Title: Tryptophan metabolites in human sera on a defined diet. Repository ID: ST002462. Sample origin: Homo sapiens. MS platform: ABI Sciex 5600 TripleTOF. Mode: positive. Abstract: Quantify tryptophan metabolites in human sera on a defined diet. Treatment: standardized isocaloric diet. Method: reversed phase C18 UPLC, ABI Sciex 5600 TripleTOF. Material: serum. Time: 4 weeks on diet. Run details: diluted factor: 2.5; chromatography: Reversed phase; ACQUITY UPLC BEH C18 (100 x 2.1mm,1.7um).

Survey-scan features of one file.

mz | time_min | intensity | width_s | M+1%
269.168 | 8.82 | 8.1e4 | 7 | 20
300.103 | 8.82 | 1.3e4 | 7 | 20
171.120 | 8.82 | 9.1e3 | 7 | -
125.108 | 8.82 | 4.2e3 | 9 | -
303.111 | 8.82 | 2.8e3 | 14 | -
341.135 | 8.82 | 1.9e3 | 14 | -
291.154 | 8.82 | 1.6e3 | 7 | -
97.109 | 8.82 | 1.4e3 | 7 | -
295.187 | 8.82 | 1.3e3 | 9 | -
314.271 | 8.93 | 1.4e4 | 9 | 35
96.969 | 8.93 | 3.2e3 | 41 | 11
112.966 | 8.93 | 2.2e3 | 41 | -
313.200 | 9.01 | 1.8e3 | 7 | -
222.172 | 9.09 | 2.6e3 | 11 | 22
200.187 | 9.09 | 1.9e3 | 14 | 16
363.262 | 9.16 | 3.8e3 | 11 | -
341.236 | 9.20 | 1.9e3 | 18 | -
89.947 | 9.28 | 1.1e3 | 41 | -
212.188 | 9.35 | 8.2e3 | 9 | -
295.188 | 9.35 | 5.4e3 | 12 | 18
273.202 | 9.35 | 2.0e3 | 12 | -
223.119 | 9.43 | 2.1e4 | 9 | -
201.134 | 9.43 | 7.6e3 | 9 | -
87.051 | 9.43 | 1.2e3 | 9 | -
158.978 | 9.47 | 2.9e3 | 44 | 11
209.140 | 9.47 | 2.8e3 | 9 | -
130.979 | 9.47 | 2.3e3 | 41 | -
124.976 | 9.47 | 1.2e3 | 41 | -
301.237 | 9.58 | 6.5e3 | 16 | -
341.236 | 9.58 | 3.4e3 | 9 | -
283.185 | 9.66 | 9.1e3 | 7 | 24
243.187 | 9.66 | 8.5e3 | 7 | 22
157.102 | 9.66 | 1.7e3 | 7 | -
327.218 | 9.74 | 3.1e4 | 7 | -
287.220 | 9.74 | 2.6e4 | 7 | 16
328.289 | 9.74 | 7.2e3 | 9 | -
229.170 | 9.74 | 2.6e3 | 7 | -
358.152 | 9.74 | 2.3e3 | 11 | -
316.287 | 9.81 | 2.4e4 | 7 | 26
117.945 | 9.85 | 1.1e3 | 30 | 6
243.188 | 9.89 | 2.5e4 | 9 | 20
327.219 | 9.89 | 2.5e4 | 9 | 23
287.221 | 9.89 | 2.1e4 | 9 | 21
283.186 | 9.89 | 1.8e4 | 9 | 19
314.121 | 9.89 | 3.7e3 | 14 | 23
358.152 | 9.89 | 1.9e3 | 14 | -
261.202 | 9.89 | 1.4e3 | 9 | -
225.136 | 9.97 | 3.5e3 | 7 | -
185.137 | 9.97 | 2.2e3 | 11 | 13
269.204 | 9.97 | 1.7e3 | 18 | -
68.016 | 9.97 | 1.4e3 | 129 | -
125.107 | 10.01 | 1.3e3 | 7 | -
315.173 | 10.35 | 1.4e3 | 9 | -
295.188 | 10.35 | 1.2e3 | 14 | 17
237.137 | 10.39 | 5.0e3 | 9 | 26
215.152 | 10.39 | 3.1e3 | 9 | -
300.236 | 10.39 | 1.9e3 | 7 | -
277.074 | 10.43 | 1.1e4 | 7 | -
279.071 | 10.43 | 5.8e3 | 7 | -
236.189 | 10.43 | 3.7e3 | 16 | -
214.204 | 10.43 | 2.8e3 | 11 | 13
213.170 | 10.43 | 1.1e3 | 14 | -
226.206 | 10.50 | 2.5e3 | 9 | -
266.205 | 10.50 | 1.6e3 | 11 | -
341.236 | 10.70 | 1.6e3 | 11 | -
369.236 | 10.73 | 1.3e3 | 11 | -
54.012 | 10.77 | 1.6e4 | 14 | -
342.307 | 10.77 | 3.6e3 | 9 | 23
297.203 | 10.81 | 1.2e5 | 7 | 29
257.205 | 10.81 | 1.2e5 | 7 | -
275.218 | 10.81 | 8.3e4 | 7 | 26
258.209 | 10.81 | 3.8e4 | 7 | -
171.120 | 10.81 | 1.4e4 | 7 | -
328.137 | 10.81 | 1.1e4 | 7 | 27
239.192 | 10.81 | 6.9e3 | 14 | -
313.179 | 10.81 | 5.1e3 | 21 | -
125.108 | 10.81 | 3.4e3 | 9 | -
189.133 | 10.81 | 3.4e3 | 7 | -
319.189 | 10.81 | 3.1e3 | 7 | -
331.146 | 10.81 | 2.8e3 | 7 | -
221.178 | 10.81 | 1.7e3 | 7 | -
369.170 | 10.81 | 1.7e3 | 7 | -
227.085 | 10.81 | 1.1e3 | 11 | -
181.105 | 10.93 | 2.5e3 | 16 | -
223.122 | 10.93 | 2.0e3 | 9 | -
315.175 | 10.93 | 1.2e3 | 14 | 24
215.152 | 11.00 | 3.9e3 | 9 | -
246.181 | 11.00 | 3.0e3 | 12 | 21
341.236 | 11.00 | 2.6e3 | 14 | 17
158.977 | 11.00 | 2.2e3 | 14 | -
301.238 | 11.00 | 1.6e3 | 9 | -
279.191 | 11.00 | 1.2e3 | 18 | -
96.969 | 11.04 | 2.8e3 | 14 | -
342.306 | 11.04 | 2.5e3 | 23 | -
257.205 | 11.08 | 1.8e4 | 7 | 24
297.203 | 11.08 | 1.4e4 | 7 | 26
328.138 | 11.08 | 3.1e3 | 11 | -
315.218 | 11.08 | 2.3e3 | 7 | -
355.216 | 11.08 | 2.3e3 | 18 | -
199.155 | 11.08 | 1.3e3 | 7 | 17
